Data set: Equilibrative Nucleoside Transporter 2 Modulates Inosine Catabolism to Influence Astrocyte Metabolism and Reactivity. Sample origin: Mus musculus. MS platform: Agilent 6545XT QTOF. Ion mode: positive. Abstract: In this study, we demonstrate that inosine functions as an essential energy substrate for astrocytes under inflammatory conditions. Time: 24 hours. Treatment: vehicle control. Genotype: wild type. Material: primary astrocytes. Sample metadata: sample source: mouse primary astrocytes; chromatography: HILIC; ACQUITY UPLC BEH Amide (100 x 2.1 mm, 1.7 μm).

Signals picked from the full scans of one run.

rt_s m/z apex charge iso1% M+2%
179 81.070 3.6e2 - - -
179 152.070 3.4e2 - - -
180 122.081 9.7e2 - - -
180 104.071 8.8e2 - - -
180 162.113 3.5e2 - - -
180 196.144 8.5e2 - - -
180 420.013 8.4e2 - - -
180 211.068 4.4e2 - - -
180 139.050 4.0e2 - - -
180 213.207 3.5e2 - - -
181 361.189 4.9e2 - - -
181 125.071 4.7e2 - - -
181 99.044 3.9e2 - - -
181 217.229 3.5e2 - - -
181 75.091 3.2e2 - - -
181 116.126 3.1e2 - - -
181 168.043 3.0e2 - - -
181 157.169 4.1e2 - - -
181 106.087 4.0e2 - - -
181 95.086 3.6e2 - - -
181 101.060 2.9e2 - - -
182 525.043 4.3e2 - - -
182 811.027 3.2e2 - - -
183 273.015 9.5e2 - - -
183 751.093 6.9e2 - - -
183 1023.101 5.3e2 - - -
183 876.105 5.3e2 - - -
183 150.000 2.7e2 - - -
183 386.275 2.7e2 - - -
183 376.050 1.1e3 - - -
183 648.058 6.9e2 - - -
183 628.074 4.2e2 - - -
184 539.017 5.4e2 - - -
184 283.174 3.2e2 - - -
184 413.998 9.7e2 - - -
184 795.055 7.2e2 - - -
184 670.041 4.7e2 - - -
185 288.982 8.9e2 - - -
185 545.026 3.7e2 - - -
185 123.055 9.5e2 - - -
185 186.087 7.7e2 - - -
185 183.059 5.5e2 - - -
185 435.982 5.0e2 - - -
185 119.089 3.0e2 - - -
186 112.076 1.3e3 - - -
186 185.959 9.8e2 - - -
186 129.102 9.0e2 - - -
186 310.964 6.4e2 - - -
186 316.981 5.2e2 - - -
186 359.123 3.8e2 - - -
186 59.060 1.4e3 - - -
186 245.971 5.9e2 - - -
186 93.057 4.7e2 - - -
186 111.055 3.1e2 - - -
187 131.117 1.2e3 - - -
187 248.149 9.9e2 - - -
187 100.076 7.7e2 - - -
187 102.091 6.4e2 - - -
187 148.097 3.9e2 - - -
187 79.042 3.4e2 - - -
187 140.002 5.2e2 - - -
187 83.998 4.2e2 - - -
187 304.169 3.3e2 - - -
188 101.008 8.4e2 - - -
188 113.115 8.2e2 - - -
188 142.035 4.2e2 - - -
188 158.996 9.2e2 - - -
188 143.018 7.3e2 - - -
188 210.196 5.1e2 - - -
188 78.034 5.0e2 - - -
188 80.050 4.3e2 - - -
189 98.060 1.0e3 - - -
189 142.142 1.0e3 - - -
189 153.138 7.0e2 - - -
189 125.025 4.8e2 - - -
189 202.101 4.6e2 - - -
189 108.080 4.1e2 - - -
189 214.118 3.3e2 - - -
189 156.077 3.1e2 - - -
189 125.107 1.5e3 - - -
189 83.060 1.3e3 - - -
189 202.154 6.7e2 - - -
189 77.038 6.6e2 - - -
189 202.179 5.8e2 - - -
189 75.092 4.6e2 - - -
189 125.071 4.6e2 - - -
189 180.978 3.4e2 - - -
190 143.154 9.3e2 - - -
190 84.996 4.7e2 - - -
190 198.087 4.3e2 - - -
190 122.096 3.9e2 - - -
190 426.318 2.8e2 - - -
191 110.071 9.1e2 - - -
191 222.112 6.0e2 - - -
191 81.070 4.9e2 - - -
191 99.044 4.6e2 - - -
191 147.077 4.5e2 - - -
191 79.054 4.2e2 - - -
191 99.978 3.9e2 - - -
191 307.249 3.6e2 - - -
191 330.231 3.5e2 - - -
191 189.086 3.4e2 - - -
191 73.085 9.9e2 - - -
191 105.953 5.0e2 - - -
191 229.229 3.8e2 - - -
191 165.054 2.9e2 - - -
191 399.346 2.5e2 - - -
192 86.060 1.5e3 - - -
192 82.065 1.5e3 - - -
192 211.069 1.3e3 - - -
192 335.105 1.3e3 - - -
192 262.981 7.0e2 - - -
192 229.154 5.1e2 - - -
192 85.910 4.2e2 - - -
192 149.023 3.6e2 - - -
192 169.133 2.7e2 - - -
192 83.911 1.0e3 - - -
192 103.086 7.6e2 - - -
192 101.071 4.1e2 - - -
192 152.070 4.1e2 - - -
192 127.075 3.2e2 - - -
193 122.081 9.4e2 - - -
193 109.076 6.9e2 - - -
193 90.110 6.6e2 - - -
193 121.102 4.5e2 - - -
193 128.070 4.2e2 - - -
193 196.169 3.4e2 - - -
193 104.993 2.5e2 - - -
193 296.244 2.5e2 - - -
193 96.080 1.3e3 - - -
193 187.108 8.0e2 - - -
193 223.976 5.9e2 - - -
193 140.126 5.6e2 - - -
193 261.174 5.4e2 - - -
193 56.049 4.1e2 - - -
193 88.076 3.3e2 - - -
194 194.117 9.8e2 - - -
194 123.081 8.0e2 - - -
194 95.086 6.0e2 - - -
194 109.101 3.3e2 - - -
194 97.065 8.9e2 - - -
194 55.054 6.1e2 - - -
194 184.180 4.0e2 - - -
194 136.062 3.3e2 - - -
194 118.075 3.1e2 - - -
194 107.086 2.4e2 - - -
195 241.154 1.1e3 - - -
195 103.955 1.1e3 - - -
195 127.051 1.0e3 - - -
195 201.102 5.2e2 - - -
195 167.107 4.9e2 - - -
195 114.066 6.0e2 - - -
195 93.070 5.7e2 - - -
195 101.060 4.1e2 - - -
195 177.094 4.1e2 - - -
195 239.222 3.5e2 - - -
196 268.090 1.1e3 - - -
196 157.169 6.7e2 - - -
196 229.082 4.8e2 - - -
196 115.076 4.7e2 - - -
196 109.064 4.6e2 - - -
196 340.106 4.1e2 - - -
196 144.927 1.5e3 - - -
196 246.108 1.3e3 - - -
196 100.040 9.5e2 - - -
197 169.097 9.6e2 - - -
197 172.181 8.4e2 - - -
197 236.148 7.4e2 - - -
197 95.060 1.2e3 - - -
197 284.064 9.2e2 - - -
198 298.812 1.1e3 - - -
198 213.207 4.2e2 - - -
198 316.784 1.2e3 - - -
199 510.740 1.4e3 - - -
199 428.794 1.4e3 - - -
199 610.713 9.8e2 - - -
199 180.872 9.0e2 - - -
199 414.761 7.8e2 - - -
199 528.769 7.6e2 - - -
199 430.792 5.5e2 - - -
200 706.692 1.4e3 - - -
200 608.716 1.3e3 - - -
200 624.747 1.1e3 - - -
200 708.689 1.1e3 - - -
200 316.919 7.4e2 - - -
200 756.678 6.4e2 - - -
200 626.745 6.1e2 - - -
200 806.664 1.5e3 - - -
200 486.836 1.4e3 - - -
200 584.812 1.3e3 - - -
200 804.669 1.2e3 1 50 -
200 904.641 9.4e2 - - -
200 1002.618 7.6e2 - - -
200 586.810 7.1e2 - - -
200 488.834 6.8e2 - - -
200 292.880 6.4e2 - - -
200 902.646 6.3e2 1 82 -
200 722.723 6.2e2 - - -
200 1000.622 5.0e2 - - -
200 572.777 4.8e2 - - -
